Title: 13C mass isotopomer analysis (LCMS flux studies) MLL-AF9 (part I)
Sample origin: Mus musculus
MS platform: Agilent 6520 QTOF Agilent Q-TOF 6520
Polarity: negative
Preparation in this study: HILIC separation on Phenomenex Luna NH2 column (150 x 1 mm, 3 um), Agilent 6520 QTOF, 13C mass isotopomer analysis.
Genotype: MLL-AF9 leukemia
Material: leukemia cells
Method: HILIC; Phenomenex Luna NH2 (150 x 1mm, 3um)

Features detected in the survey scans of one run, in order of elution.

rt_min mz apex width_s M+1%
17.85 304.062 1.5e3 107 -
17.87 331.103 2.8e3 71 -
17.87 476.920 2.0e3 10 -
17.87 478.922 1.5e3 11 40
17.87 210.930 1.4e3 11 -
17.89 407.007 5.2e3 10 -
17.89 476.926 1.9e3 14 -
17.89 480.967 1.3e3 11 -
17.89 890.415 1.3e3 9 -
17.90 325.028 3.3e3 5 -
17.90 307.076 2.5e3 21 -
17.90 514.882 2.0e3 12 31
17.90 424.976 1.6e3 10 -
17.92 158.924 4.3e3 10 -
17.92 323.030 1.4e3 10 -
17.92 263.003 1.4e3 12 -
17.92 134.046 1.2e3 12 -
17.95 448.002 4.9e3 11 26
17.95 483.978 4.4e3 10 25
17.95 408.009 2.9e3 12 41
17.95 853.048 2.7e3 7 52
17.95 541.932 1.9e3 12 -
17.95 207.068 1.9e3 111 -
17.95 431.176 1.5e3 73 36
17.97 503.989 5.4e3 11 40
17.97 467.988 2.6e3 10 30
17.97 383.998 2.5e3 11 -
17.97 611.841 1.9e3 12 36
17.97 523.941 1.8e3 11 37
17.97 891.000 1.5e3 9 51
17.97 390.128 1.4e3 58 -
17.99 521.933 3.7e3 13 29
17.99 830.359 3.1e3 9 134
17.99 234.921 1.4e3 26 -
17.99 505.976 1.2e3 11 -
18.00 330.079 1.5e3 14 -
18.02 374.143 1.2e3 66 -
18.04 444.237 2.1e3 22 -
18.04 501.264 2.0e3 207 -
18.04 519.109 1.5e3 40 -
